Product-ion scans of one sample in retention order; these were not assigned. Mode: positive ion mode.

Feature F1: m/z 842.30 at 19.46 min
823.1908 <100> / 572.1160 <77> / 571.0908 <42> / 483.1169 <37> / 444.9760 <25> / 482.1265 <24> / 824.2682 <23> / 397.0794 <17> / 443.9891 <16> / 726.1143 <14>

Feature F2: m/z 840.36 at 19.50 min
571.0139 <100> / 822.1797 <68> / 482.0699 <44> / 443.9814 <40> / 397.0874 <24> / 725.1462 <16> / 359.0662 <11> / 627.9395 <6> / 610.1755 <5> / 598.1292 <4>

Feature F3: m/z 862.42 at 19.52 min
593.1575 <100> / 708.2146 <66> / 709.2407 <22> / 594.1182 <21> / 747.2690 <8> / 537.1704 <5> / 611.0540 <3> / 484.0472 <3> / 748.3047 <3> / 577.4114 <3>

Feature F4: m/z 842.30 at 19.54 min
823.1655 <100> / 572.0032 <80> / 824.2629 <57> / 483.0736 <51> / 571.0262 <48> / 573.0308 <34> / 482.0900 <34> / 397.0869 <25> / 444.8383 <23> / 727.2374 <15>

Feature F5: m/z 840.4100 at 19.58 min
571.0659 <100> / 822.1764 <62> / 443.9749 <39> / 482.0823 <37> / 397.0984 <26> / 725.1541 <11> / 359.0214 <8> / 598.1254 <5> / 628.0476 <5> / 464.1880 <4>

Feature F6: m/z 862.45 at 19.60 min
593.1777 <100> / 708.2109 <67> / 594.1807 <25> / 709.2057 <20> / 747.2739 <7> / 537.1765 <5> / 484.0866 <4> / 748.1932 <3> / 443.9832 <3>

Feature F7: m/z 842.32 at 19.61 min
823.2188 <100> / 572.1079 <83> / 571.1692 <54> / 483.0422 <50> / 482.0917 <46> / 445.0514 <38> / 824.1981 <35> / 443.9468 <29> / 726.2449 <20> / 573.0740 <17>

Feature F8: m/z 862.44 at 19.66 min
593.1620 <100> / 708.2263 <60> / 594.1704 <21> / 709.2361 <20> / 747.2278 <5> / 537.1982 <4> / 484.1420 <3> / 748.3616 <2> / 611.0688 <2>

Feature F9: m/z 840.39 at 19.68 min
822.1694 <100> / 571.1409 <75> / 482.0842 <44> / 443.9735 <31> / 397.0638 <29> / 570.5339 <16> / 358.9459 <14> / 725.2494 <8> / 580.1387 <8> / 707.2205 <8>

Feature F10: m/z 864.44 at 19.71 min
709.3202 <100> / 594.2341 <91> / 593.2366 <48> / 710.2534 <40> / 708.3438 <31> / 595.2146 <29> / 748.3563 <9> / 804.2609 <7> / 749.3282 <6> / 711.3497 <5>

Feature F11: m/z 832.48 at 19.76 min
563.1377 <100> / 678.2549 <61> / 564.1348 <23> / 679.2158 <15> / 832.4742 <8> / 717.3673 <6> / 507.1330 <3> / 541.0305 <2> / 581.0051 <2>

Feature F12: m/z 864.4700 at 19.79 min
709.2773 <100> / 594.2258 <82> / 710.2244 <49> / 593.2515 <45> / 595.2074 <39> / 708.2616 <27> / 711.2771 <15> / 748.4409 <13> / 804.2756 <7> / 596.1987 <7>

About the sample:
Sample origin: Moorea bouillonii
Mass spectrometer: TEMPUS TOF
Preparation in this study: Biomass extracted with CH2Cl2:MeOH 2:1, dried; UHPLC C18 reversed phase, ESI positive mode Q-TOF MS/MS; 3.3 µg injected.
Strain: PNG
Extract: dichloromethane:methanol 2:1
Material: cyanobacterial crude extract
Data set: Comparative genomics - PNAS - Moorea
MassIVE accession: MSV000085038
